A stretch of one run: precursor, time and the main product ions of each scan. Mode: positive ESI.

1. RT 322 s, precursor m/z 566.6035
221.121 = 2; 274.044 = 12; 275.074 = 9; 275.952 = 3; 276.142 = 4; 292.072 = 22
293.029 = 7; 293.996 = 2; 310.104 = 5; 311.047 = 4; 430.163 = 3; 493.835 = 2
494.359 = 3; 495.130 = 4; 511.276 = 4; 511.685 = 4; 512.216 = 28; 512.811 = 6
513.172 = 16; 529.217 = 8; 529.557 = 7; 530.186 = 100; 530.547 = 5; 530.778 = 10
531.189 = 44; 532.175 = 5; 547.221 = 4; 548.200 = 70; 548.709 = 18; 549.175 = 14

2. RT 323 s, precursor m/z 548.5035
221.141 = 4; 244.084 = 3; 274.061 = 25; 274.994 = 5; 276.059 = 12; 292.055 = 31
293.142 = 9; 294.077 = 3; 310.094 = 11; 328.074 = 3; 417.164 = 4; 418.128 = 4
429.150 = 3; 493.916 = 5; 494.242 = 3; 511.191 = 3; 512.180 = 42; 512.803 = 4
513.190 = 12; 529.189 = 4; 529.499 = 4; 530.174 = 100; 530.763 = 3; 531.183 = 27
532.272 = 2; 533.209 = 8

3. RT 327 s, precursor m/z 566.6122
244.079 = 4; 274.042 = 14; 275.085 = 6; 276.096 = 7; 277.066 = 4; 292.055 = 17
293.047 = 14; 294.115 = 4; 310.031 = 7; 328.263 = 3; 447.893 = 5; 453.121 = 4
454.239 = 4; 474.828 = 4; 494.291 = 4; 511.221 = 7; 511.657 = 6; 512.198 = 35
512.762 = 6; 513.051 = 8; 513.201 = 3; 513.946 = 4; 514.273 = 4; 529.158 = 11
529.397 = 6; 530.198 = 100; 530.880 = 15; 531.228 = 30; 532.144 = 5; 538.212 = 3
547.066 = 12; 548.187 = 73; 548.606 = 10; 548.794 = 5; 549.165 = 29; 550.077 = 6

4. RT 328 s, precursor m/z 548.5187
214.982 = 2; 274.001 = 9; 276.042 = 6; 292.047 = 8; 310.087 = 3; 328.052 = 2
330.093 = 3; 339.206 = 3; 357.130 = 2; 394.881 = 3; 399.070 = 3; 417.143 = 4
429.214 = 4; 430.067 = 2; 495.181 = 2; 501.342 = 3; 503.036 = 5; 507.991 = 4
510.990 = 3; 511.271 = 4; 511.674 = 3; 512.176 = 10; 513.129 = 4; 513.282 = 2
516.857 = 2; 524.084 = 2; 528.997 = 10; 529.204 = 4; 530.026 = 18; 530.255 = 17
530.850 = 5; 531.235 = 11; 531.964 = 4; 532.230 = 4; 533.226 = 100; 539.771 = 3

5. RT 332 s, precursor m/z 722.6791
251.145 = 3; 396.218 = 2; 398.279 = 3; 414.307 = 31; 415.295 = 12; 576.298 = 100
577.345 = 34; 578.332 = 7; 720.392 = 5

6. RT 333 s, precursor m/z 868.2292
378.315 = 15; 379.347 = 2; 396.273 = 4; 414.335 = 28; 415.314 = 7; 576.368 = 5
577.360 = 3; 720.398 = 2; 722.430 = 100; 723.371 = 47; 724.406 = 9; 850.452 = 17
851.443 = 7; 866.391 = 5

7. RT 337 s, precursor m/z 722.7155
378.328 = 45; 379.301 = 14; 380.323 = 3; 394.322 = 4; 396.267 = 11; 397.347 = 3
398.333 = 9; 414.333 = 27; 415.278 = 3; 416.338 = 3; 556.317 = 4; 558.353 = 4
574.315 = 3; 576.334 = 55; 577.293 = 28; 578.338 = 7; 702.345 = 3; 703.167 = 3
704.396 = 100; 705.366 = 46; 706.341 = 11; 720.310 = 7

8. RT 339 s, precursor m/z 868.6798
378.274 = 4; 394.258 = 3; 398.318 = 2; 412.322 = 3; 414.330 = 4; 704.416 = 3
721.368 = 3; 722.428 = 17; 723.372 = 7; 724.373 = 4; 850.500 = 100; 851.452 = 55
852.492 = 9; 866.459 = 9

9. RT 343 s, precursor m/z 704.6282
378.366 = 6; 387.147 = 4; 396.257 = 38; 397.279 = 9; 398.272 = 3; 438.325 = 5
482.392 = 4; 495.366 = 2; 517.022 = 2; 526.522 = 3; 541.042 = 4; 558.297 = 100
558.593 = 5; 559.356 = 42; 560.323 = 20; 560.495 = 2; 561.328 = 3; 577.147 = 2
580.241 = 3; 586.898 = 3; 591.779 = 4; 597.908 = 3; 603.977 = 5; 607.367 = 3
642.228 = 4; 659.861 = 3; 661.282 = 3; 667.727 = 3; 668.138 = 4; 672.978 = 4
677.647 = 3; 684.805 = 7; 685.231 = 7; 686.137 = 6; 687.272 = 3; 690.248 = 2

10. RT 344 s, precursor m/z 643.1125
321.240 = 12; 325.047 = 9; 328.964 = 13; 386.993 = 15; 411.184 = 49; 431.177 = 11
486.031 = 19; 487.108 = 17; 488.144 = 55; 488.872 = 11; 489.187 = 17; 501.128 = 11
506.097 = 12; 510.113 = 12; 517.960 = 9; 524.900 = 9; 579.078 = 21; 581.129 = 10
582.272 = 18; 589.836 = 10; 593.178 = 11; 599.278 = 33; 600.232 = 9; 601.790 = 11
606.035 = 13; 607.210 = 13; 610.941 = 14; 612.996 = 15; 623.146 = 100; 624.189 = 75
625.205 = 53; 625.390 = 13; 625.579 = 11; 626.176 = 34; 626.845 = 19; 627.197 = 10

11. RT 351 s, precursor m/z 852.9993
380.318 = 2; 398.324 = 28; 399.331 = 6; 560.398 = 4; 706.480 = 100; 707.372 = 44
708.420 = 12

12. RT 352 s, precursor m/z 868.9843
380.368 = 5; 398.324 = 65; 399.379 = 15; 560.385 = 6; 561.242 = 2; 706.389 = 100
707.389 = 41; 708.424 = 10; 722.431 = 95; 723.390 = 44; 724.406 = 13; 851.494 = 4

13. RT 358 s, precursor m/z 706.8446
366.169 = 2; 367.299 = 3; 380.356 = 9; 381.290 = 3; 398.327 = 53; 399.329 = 20
400.355 = 3; 560.344 = 100; 561.359 = 46; 562.357 = 10; 705.299 = 2

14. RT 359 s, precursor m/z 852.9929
380.293 = 4; 398.318 = 28; 399.228 = 4; 560.294 = 4; 706.433 = 100; 707.398 = 39
708.367 = 9

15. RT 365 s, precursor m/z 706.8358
366.379 = 2; 380.311 = 8; 381.372 = 3; 398.323 = 37; 399.347 = 8; 560.346 = 100
561.343 = 44; 562.390 = 7; 704.454 = 2

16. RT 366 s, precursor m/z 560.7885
185.148 = 2; 330.116 = 5; 349.991 = 3; 365.263 = 3; 366.243 = 6; 367.158 = 6
380.320 = 33; 381.263 = 3; 398.311 = 100; 399.357 = 32; 400.409 = 4; 401.313 = 3
414.343 = 3; 450.205 = 2; 456.397 = 4; 457.553 = 3; 469.334 = 3; 476.061 = 3
484.959 = 2; 497.127 = 5; 502.091 = 2; 508.022 = 4; 515.150 = 2; 516.156 = 3
523.172 = 3; 530.348 = 4; 540.957 = 11; 541.289 = 5; 541.757 = 3; 542.268 = 7
542.844 = 2; 543.073 = 3; 543.296 = 6; 544.059 = 7; 546.255 = 2; 549.705 = 3

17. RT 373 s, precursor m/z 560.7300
197.065 = 5; 211.159 = 4; 245.116 = 4; 284.887 = 4; 358.005 = 3; 364.994 = 3
366.234 = 12; 366.398 = 3; 367.211 = 8; 375.233 = 3; 380.272 = 24; 381.245 = 6
382.351 = 5; 384.258 = 3; 391.240 = 4; 398.343 = 100; 399.294 = 28; 400.433 = 6
419.026 = 3; 475.065 = 3; 500.301 = 4; 501.042 = 4; 512.897 = 4; 514.995 = 3
524.239 = 7; 529.144 = 4; 530.865 = 3; 532.290 = 3; 534.272 = 4; 541.123 = 10
541.999 = 7; 542.425 = 17; 543.038 = 13; 543.409 = 6; 543.936 = 3; 544.414 = 8

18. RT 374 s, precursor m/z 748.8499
367.357 = 3; 380.381 = 10; 381.352 = 3; 398.313 = 32; 399.346 = 10; 426.325 = 25
427.383 = 8; 440.270 = 3; 542.342 = 7; 543.416 = 3; 560.382 = 78; 561.330 = 23
562.333 = 7; 588.337 = 100; 589.307 = 40; 590.379 = 8; 602.316 = 28; 603.343 = 9
618.279 = 4; 688.424 = 62; 689.358 = 22; 690.431 = 4

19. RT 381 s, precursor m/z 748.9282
380.324 = 7; 381.290 = 3; 398.303 = 37; 399.319 = 10; 426.338 = 27; 427.380 = 6
440.285 = 3; 513.242 = 2; 526.327 = 2; 542.337 = 7; 560.359 = 65; 561.330 = 29
562.358 = 6; 572.415 = 2; 588.348 = 100; 589.334 = 41; 590.329 = 11; 602.365 = 24
603.336 = 13; 604.401 = 5; 618.295 = 7; 623.585 = 3; 631.385 = 2; 688.394 = 71
689.405 = 22; 690.367 = 3; 696.055 = 2; 711.014 = 2; 711.206 = 3; 712.165 = 2
717.455 = 3; 728.309 = 2; 729.109 = 2; 729.949 = 3; 746.406 = 3; 747.391 = 3

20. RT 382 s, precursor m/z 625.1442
337.101 = 5; 351.030 = 5; 355.957 = 5; 393.144 = 6; 437.286 = 4; 444.117 = 5
460.149 = 8; 461.221 = 18; 462.262 = 12; 463.092 = 8; 486.858 = 8; 487.134 = 18
488.120 = 100; 489.090 = 24; 536.136 = 4; 548.955 = 5; 551.144 = 5; 561.996 = 8
578.047 = 6; 580.196 = 5; 589.240 = 10; 590.173 = 11; 591.939 = 5; 593.161 = 5
594.890 = 8; 596.987 = 6; 601.644 = 5; 604.385 = 6; 605.758 = 15; 606.133 = 16
607.106 = 28; 607.280 = 18; 607.818 = 9; 608.035 = 6; 608.281 = 8; 609.044 = 7

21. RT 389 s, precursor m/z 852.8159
380.308 = 3; 398.327 = 23; 399.363 = 4; 560.365 = 4; 706.420 = 100; 707.409 = 43
708.361 = 10; 818.456 = 3; 819.483 = 2

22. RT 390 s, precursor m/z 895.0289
380.318 = 3; 398.335 = 2; 586.326 = 4; 602.352 = 3; 672.420 = 5; 688.391 = 2
748.413 = 100; 749.383 = 46; 750.427 = 10; 834.463 = 8; 835.501 = 2

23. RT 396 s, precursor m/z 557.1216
497.003 = 7; 497.944 = 5; 511.161 = 2; 513.113 = 4; 523.990 = 4; 524.992 = 100
525.979 = 84; 526.967 = 17; 527.982 = 5; 529.059 = 13; 530.062 = 7; 538.993 = 44
540.032 = 19; 541.979 = 99; 542.944 = 29; 543.925 = 4; 555.220 = 13

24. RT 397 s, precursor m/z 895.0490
398.264 = 9; 398.426 = 9; 602.312 = 5; 694.920 = 4; 706.361 = 27; 706.505 = 6
707.403 = 10; 712.919 = 6; 713.956 = 5; 722.392 = 5; 732.333 = 5; 733.958 = 9
734.305 = 5; 734.810 = 7; 735.326 = 12; 748.401 = 100; 749.414 = 38; 749.604 = 4
750.526 = 16; 762.888 = 8; 766.064 = 5; 774.840 = 10; 776.839 = 5; 785.742 = 5
787.771 = 4; 803.044 = 7; 832.071 = 4; 834.515 = 8; 857.264 = 5; 874.855 = 5
875.370 = 11; 875.860 = 7; 876.900 = 7; 877.274 = 6; 878.250 = 4; 892.569 = 4

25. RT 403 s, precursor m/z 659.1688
308.976 = 29; 309.973 = 3; 326.962 = 2; 340.957 = 100; 341.943 = 11

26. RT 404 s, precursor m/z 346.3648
254.269 = 11; 266.308 = 3; 272.260 = 16; 273.268 = 5; 275.289 = 2; 284.327 = 8
292.279 = 23; 293.333 = 9; 308.268 = 4; 310.311 = 100; 311.327 = 24; 326.267 = 13
327.277 = 3; 328.305 = 50; 329.268 = 8

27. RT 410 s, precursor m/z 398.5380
119.049 = 17; 126.128 = 45; 128.158 = 15; 129.057 = 24; 131.053 = 19; 133.128 = 26
141.067 = 28; 142.183 = 35; 145.084 = 61; 147.085 = 34; 157.055 = 92; 159.090 = 41
169.028 = 24; 183.081 = 45; 197.076 = 38; 198.053 = 15; 204.189 = 24; 209.055 = 15
211.113 = 33; 213.230 = 16; 225.140 = 15; 253.101 = 50; 259.022 = 18; 327.259 = 100
328.381 = 25; 329.168 = 16; 366.151 = 15; 368.259 = 24; 371.147 = 14; 380.287 = 52
381.258 = 16; 382.284 = 65; 383.238 = 62; 383.387 = 22; 384.263 = 17; 396.254 = 56

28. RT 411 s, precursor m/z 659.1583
308.927 = 22; 309.947 = 3; 326.924 = 2; 340.982 = 100; 341.957 = 15

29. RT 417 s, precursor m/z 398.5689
129.091 = 35; 131.127 = 25; 145.071 = 31; 155.113 = 18; 157.099 = 53; 159.132 = 50
160.053 = 31; 161.089 = 37; 171.106 = 57; 183.057 = 33; 197.183 = 28; 199.177 = 29
211.062 = 21; 219.118 = 39; 235.897 = 25; 264.054 = 19; 267.115 = 22; 296.027 = 34
305.027 = 17; 325.189 = 22; 327.272 = 60; 328.245 = 22; 339.008 = 27; 348.176 = 18
349.021 = 20; 351.054 = 18; 355.281 = 21; 362.063 = 31; 365.028 = 35; 379.147 = 28
379.928 = 34; 380.231 = 54; 381.208 = 40; 382.296 = 60; 383.279 = 100; 396.347 = 18

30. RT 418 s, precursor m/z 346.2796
292.347 = 5; 310.292 = 87; 311.274 = 24; 326.335 = 3; 328.298 = 100; 329.279 = 22

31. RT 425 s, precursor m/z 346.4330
256.231 = 5; 292.270 = 15; 298.285 = 4; 310.301 = 100; 311.274 = 28; 327.213 = 3
328.278 = 83; 329.283 = 23

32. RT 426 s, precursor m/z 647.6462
244.960 = 2; 318.935 = 3; 327.397 = 3; 329.148 = 12; 387.240 = 7; 388.204 = 5
411.210 = 3; 415.272 = 2; 472.156 = 5; 472.324 = 2; 473.408 = 3; 500.315 = 9
528.259 = 4; 540.311 = 3; 557.312 = 26; 558.375 = 9; 559.291 = 3; 575.213 = 4
575.417 = 3; 583.313 = 5; 584.309 = 4; 585.239 = 19; 586.276 = 8; 601.262 = 17
601.420 = 4; 602.325 = 3; 603.280 = 100; 604.236 = 33; 605.376 = 5; 610.200 = 3
611.186 = 8; 619.302 = 19; 620.304 = 7; 629.287 = 73; 630.256 = 28; 631.273 = 5

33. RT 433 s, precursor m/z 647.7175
319.213 = 9; 328.126 = 6; 329.130 = 20; 330.184 = 7; 341.064 = 9; 343.253 = 7
425.006 = 7; 500.312 = 18; 501.301 = 8; 528.169 = 7; 557.346 = 11; 558.380 = 7
575.354 = 8; 583.038 = 7; 584.163 = 13; 585.314 = 15; 585.831 = 9; 586.931 = 9
600.117 = 10; 601.351 = 23; 603.287 = 100; 604.273 = 32; 610.206 = 9; 611.290 = 21
613.232 = 7; 619.278 = 9; 620.287 = 9; 620.914 = 6; 628.191 = 34; 629.209 = 78
630.258 = 44; 631.077 = 31; 631.344 = 11; 633.678 = 10; 634.523 = 10; 640.308 = 7

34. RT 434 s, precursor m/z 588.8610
322.115 = 2; 527.054 = 12; 528.040 = 15; 528.996 = 5; 530.994 = 100; 531.981 = 31
532.997 = 5; 543.016 = 3; 547.018 = 2; 554.931 = 3; 556.963 = 6; 557.953 = 3
569.078 = 2; 571.058 = 11; 571.929 = 4

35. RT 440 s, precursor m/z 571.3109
261.027 = 4; 510.985 = 2; 525.014 = 7; 529.019 = 2; 535.037 = 43; 536.043 = 17
537.041 = 3; 539.008 = 56; 539.996 = 50; 541.011 = 16; 542.050 = 3; 543.052 = 7
544.064 = 4; 553.002 = 100; 554.010 = 34; 555.073 = 11

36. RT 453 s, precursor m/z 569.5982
353.161 = 15; 354.158 = 3; 509.298 = 100; 510.266 = 31; 511.245 = 6

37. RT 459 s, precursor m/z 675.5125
415.278 = 3; 433.349 = 2; 443.287 = 2; 528.372 = 5; 534.314 = 4; 544.297 = 2
562.177 = 2; 563.263 = 2; 569.327 = 2; 585.328 = 22; 586.281 = 6; 603.395 = 5
611.352 = 5; 613.329 = 14; 614.318 = 5; 629.370 = 14; 630.306 = 6; 631.318 = 100
632.326 = 34; 633.280 = 6; 639.311 = 5; 640.355 = 3; 647.373 = 15; 648.341 = 3
657.345 = 69; 658.301 = 27; 659.146 = 2

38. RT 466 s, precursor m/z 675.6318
415.341 = 3; 433.304 = 2; 528.311 = 7; 529.285 = 4; 534.271 = 3; 544.272 = 2
585.310 = 14; 586.327 = 8; 587.390 = 2; 603.324 = 7; 604.321 = 4; 611.307 = 3
613.277 = 14; 614.352 = 6; 629.358 = 16; 630.368 = 4; 631.320 = 100; 632.314 = 32
633.290 = 8; 639.340 = 6; 640.369 = 3; 647.329 = 11; 648.287 = 3; 657.306 = 66
658.327 = 20; 659.325 = 7

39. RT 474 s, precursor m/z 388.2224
296.284 = 3; 314.269 = 27; 315.279 = 4; 326.287 = 4; 335.239 = 4; 340.270 = 10
341.177 = 3; 350.276 = 11; 351.253 = 3; 352.299 = 100; 353.285 = 23; 368.275 = 38
369.330 = 12; 370.295 = 72; 370.919 = 2; 371.281 = 12

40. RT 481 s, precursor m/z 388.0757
272.183 = 3; 284.309 = 4; 300.097 = 5; 314.218 = 9; 326.146 = 3; 334.210 = 5
343.357 = 2; 350.227 = 9; 350.352 = 2; 352.299 = 100; 368.291 = 46; 369.236 = 19
370.263 = 77; 371.068 = 4; 371.993 = 3; 377.153 = 2

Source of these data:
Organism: Fungi
Mass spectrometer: amaZon X
Preparation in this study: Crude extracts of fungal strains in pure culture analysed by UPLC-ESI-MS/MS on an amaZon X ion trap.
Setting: root endosphere isolate
Material: crude extract of pure fungal culture
Method: UPLC-ESI-MS/MS, amaZon X
Title: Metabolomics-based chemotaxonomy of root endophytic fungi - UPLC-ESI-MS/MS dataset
